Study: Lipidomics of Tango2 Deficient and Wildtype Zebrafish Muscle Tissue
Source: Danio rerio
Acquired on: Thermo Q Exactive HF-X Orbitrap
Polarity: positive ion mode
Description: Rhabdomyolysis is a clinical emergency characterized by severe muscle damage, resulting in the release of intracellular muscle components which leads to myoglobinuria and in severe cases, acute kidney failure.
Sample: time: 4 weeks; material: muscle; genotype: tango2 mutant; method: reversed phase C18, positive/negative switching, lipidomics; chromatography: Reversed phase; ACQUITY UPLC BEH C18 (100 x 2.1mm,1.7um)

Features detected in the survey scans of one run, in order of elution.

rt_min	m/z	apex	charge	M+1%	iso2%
10.05	589.4834	4.1e6	-	-	-
10.05	311.2580	3.8e6	-	-	-
10.05	502.3297	3.5e6	-	-	-
10.05	520.3401	3.1e6	-	-	-
10.07	1498.0877	2.0e7	1	104	-
10.07	887.5665	1.5e7	-	-	-
10.07	928.6439	1.0e7	1	59	-
10.07	496.3404	5.4e6	-	-	-
10.09	1524.1018	3.5e7	1	102	64
10.09	1536.1036	1.5e7	1	109	-
10.09	1563.1308	1.4e7	-	-	-
10.09	904.5918	1.1e7	1	59	-
10.09	744.5840	6.4e6	-	-	-
10.11	1507.0497	1.1e7	-	-	-
10.11	1532.0693	8.8e6	1	111	53
10.11	1686.2064	8.2e6	1	113	65
10.11	1519.0576	6.1e6	-	-	-
10.11	1662.2026	5.4e6	1	77	-
10.11	1508.1552	4.8e6	-	-	-
10.11	1534.1741	4.5e6	-	-	-
10.11	1574.4311	4.3e6	-	-	-
10.13	861.6210	4.7e7	1	27	-
10.13	1584.1817	3.6e7	1	111	-
10.13	1512.1420	2.8e7	1	85	-
10.13	1574.1223	2.2e7	1	87	-
10.13	750.5917	1.1e7	-	-	-
10.13	1548.0967	1.0e7	-	-	-
10.13	1599.1668	9.6e6	-	-	-
10.13	690.5076	7.0e6	-	-	-
10.13	549.4884	6.9e6	1	56	-
10.13	1486.0899	4.7e6	-	-	-
10.13	788.5218	4.6e6	-	-	-
10.13	1279.3553	4.0e6	-	-	-
10.13	677.5507	3.2e6	-	-	-
10.13	643.5315	3.2e6	-	-	-
10.15	682.5627	3.6e7	1	43	13
10.15	1538.1583	3.0e7	1	82	-
10.15	1626.1877	3.0e7	1	104	81
10.15	1588.1741	2.4e7	1	107	-
10.15	799.5967	1.6e7	-	-	-
10.15	1614.1664	1.6e7	1	97	-
10.15	520.5094	1.1e7	-	-	-
10.15	700.5722	1.0e7	-	-	-
10.15	1710.2105	8.3e6	1	102	79
10.15	335.2582	8.1e6	-	-	-
10.15	890.6271	7.1e6	-	-	-
10.15	1587.1247	6.7e6	-	-	-
10.15	1695.2161	5.8e6	-	-	-
10.15	339.2896	4.4e6	-	-	-
10.15	1653.2070	4.2e6	-	-	-
10.17	830.5690	3.3e7	1	46	-
10.17	1630.1821	3.2e7	1	82	56
10.17	615.4990	2.6e7	1	52	-
10.17	632.5260	1.8e7	-	-	-
10.17	846.5453	9.3e6	1	44	-
10.17	264.2688	9.0e6	-	-	-
10.17	597.4886	8.9e6	-	-	-
10.17	337.2738	7.7e6	-	-	-
10.17	1624.1838	6.9e6	1	82	-
10.17	851.6358	4.0e6	-	-	-
10.17	282.2792	3.3e6	-	-	-
10.17	1354.3756	2.7e6	-	-	-
10.19	736.5292	2.5e7	1	55	-
10.19	1526.1828	2.4e7	1	62	-
10.19	1549.1818	1.5e7	-	-	-
10.19	1668.1971	1.4e7	1	92	66
10.19	936.6490	1.4e7	1	63	-
10.19	736.5857	1.3e7	1	48	-
10.19	669.5458	1.3e7	1	60	-
10.19	856.5840	1.0e7	-	-	-
10.19	1654.1894	8.9e6	1	72	87
10.19	844.6225	7.2e6	1	72	-
10.19	1515.0573	5.1e6	-	-	-
10.19	1724.4679	4.8e6	-	-	-
10.21	804.5536	2.0e7	1	38	-
10.21	770.5118	7.3e6	1	64	-
10.21	1463.1500	5.3e6	-	-	-
10.21	1613.1485	4.9e6	-	-	-
10.21	1277.3574	4.5e6	-	-	-
10.21	1205.3359	4.3e6	-	-	-
10.21	1485.1630	4.3e6	1	140	-
10.21	1437.1398	3.6e6	-	-	-
10.21	250.0534	2.9e6	-	-	-
10.23	607.5093	3.5e7	1	51	-
10.23	385.2741	2.9e7	1	27	-
10.23	1561.1986	2.8e7	1	104	89
10.23	603.5349	2.4e7	1	46	-
10.23	1496.0494	1.9e7	1	104	-
10.23	633.5259	1.6e7	1	46	-
10.23	364.2615	1.5e7	-	-	-
10.23	1452.1025	1.4e7	1	101	50
10.23	1511.1784	1.2e7	-	-	-
10.23	1461.1447	9.2e6	-	-	-
10.23	663.5349	7.4e6	1	56	-
10.23	390.2772	7.1e6	-	-	-
10.23	266.2844	6.7e6	-	-	-
10.23	712.5729	6.4e6	-	-	-
10.23	508.2831	5.3e6	-	-	-
10.23	762.6042	3.9e6	-	-	-
10.23	354.2795	3.8e6	-	-	-
10.26	766.5756	4.7e7	1	56	-
10.26	804.5917	4.7e7	1	54	-
10.26	1440.1033	4.5e7	1	95	45
10.26	1522.0635	1.4e7	1	99	-
10.26	1587.2154	1.3e7	-	-	-
10.26	868.5858	1.2e7	1	55	-
10.26	1495.0868	1.1e7	-	-	-
10.26	1489.1748	9.9e6	-	-	-
10.26	556.5305	9.8e6	-	-	-
10.26	1521.0818	9.4e6	-	-	-
10.26	1499.0771	7.7e6	-	-	-
10.26	727.5687	6.5e6	-	-	-
10.26	1425.1385	6.5e6	-	-	-
10.26	690.5436	4.6e6	-	-	-
10.28	495.5269	2.4e7	1	37	-
10.28	716.5597	1.3e7	-	-	-
10.28	1502.1725	9.4e6	-	-	-
10.28	1506.2231	6.4e6	-	-	-
10.28	1484.0706	5.7e6	1	85	-
10.28	483.5269	5.4e6	-	-	-
10.28	1535.1714	4.6e6	1	104	-
10.28	822.5358	4.6e6	-	-	-
10.28	800.5211	3.7e6	-	-	-
10.28	1424.3932	3.6e6	-	-	-
10.28	595.5098	2.8e6	-	-	-
10.30	1525.1997	3.5e7	-	-	-
10.30	531.5482	2.4e7	1	39	-
10.30	512.5316	1.3e7	-	-	-
10.30	289.3233	1.2e7	-	-	-
10.30	270.3064	1.0e7	-	-	-
10.30	665.5145	7.0e6	1	49	-
10.30	682.5407	6.7e6	-	-	-
10.30	1450.1274	5.2e6	1	113	-
10.30	259.3128	5.1e6	-	-	-
10.30	1438.1345	3.8e6	1	97	-
10.30	506.4939	3.4e6	-	-	-
10.30	559.4724	2.7e6	-	-	-
10.32	704.5571	3.9e7	1	31	-
10.32	553.5303	9.2e6	-	-	-
10.32	928.6437	8.0e6	1	70	-
10.32	1477.1569	6.5e6	-	-	-
10.32	908.6384	6.3e6	-	-	-
10.32	749.6165	3.6e6	-	-	-
10.32	1498.1759	3.4e6	-	-	-
10.32	912.6477	3.3e6	-	-	-
10.34	1538.1144	2.6e7	1	80	-
10.34	1512.0974	2.1e7	1	90	-
10.34	962.6646	1.9e7	1	65	-
10.34	1550.1166	1.7e7	1	93	-
10.34	818.5689	1.6e7	1	42	-
10.34	1508.0663	1.3e7	1	94	51
10.34	1490.1625	8.4e6	1	74	-
10.34	1464.1441	8.3e6	1	89	-
10.34	695.5612	6.7e6	-	-	-
10.34	800.5613	6.1e6	1	60	-
10.34	1503.1575	5.2e6	-	-	-
10.34	658.5422	4.6e6	-	-	-
10.34	1649.4493	4.6e6	-	-	-
10.34	1428.3928	3.1e6	-	-	-
10.36	609.5245	3.5e7	1	41	-
10.36	776.5559	3.5e7	1	48	-
10.36	836.5467	2.8e7	-	-	-
10.36	788.5203	2.0e7	1	51	-
10.36	730.5746	1.9e7	1	42	-
10.36	1516.0717	1.4e7	1	99	-
10.36	1586.1864	1.4e7	1	92	75
10.36	635.5403	1.3e7	1	63	-
10.36	737.5323	9.9e6	-	-	-
10.36	641.5146	7.1e6	-	-	-
10.36	1522.0832	6.8e6	-	-	-
10.36	341.3052	6.6e6	-	-	-
10.36	623.3864	5.9e6	-	-	-
10.36	1547.0869	5.6e6	-	-	-
10.36	1625.1934	5.3e6	-	-	-
10.36	339.2895	5.0e6	-	-	-
10.36	589.4827	4.4e6	-	-	-
10.36	728.5647	4.1e6	-	-	-
10.38	904.6433	4.7e7	1	53	-
10.38	820.6222	2.7e7	1	63	-
10.38	1540.1682	2.4e7	1	83	-
10.38	850.6291	1.9e7	1	51	-
10.38	756.5909	1.9e7	1	48	-
10.38	1566.1724	1.5e7	1	80	-
10.38	1514.1627	1.3e7	1	91	-
10.38	1612.1964	9.4e6	1	79	-
10.38	1796.4891	3.6e6	-	-	-
10.38	763.6048	3.3e6	-	-	-
10.38	313.2736	3.2e6	-	-	-
10.40	826.6331	2.3e7	1	49	-
10.40	1552.1681	2.2e7	1	93	-
10.40	1579.1896	1.8e7	-	-	-
10.40	1558.0742	1.8e7	1	129	-
10.40	629.5494	1.0e7	1	40	-
10.40	1590.1820	9.9e6	1	90	-
10.40	1648.2069	8.8e6	1	109	78
10.40	632.5250	7.6e6	-	-	-
10.40	1585.1063	7.5e6	-	-	-
10.40	882.5986	6.4e6	1	60	-
10.40	1722.4675	5.0e6	-	-	-
10.40	1667.1973	4.2e6	-	-	-
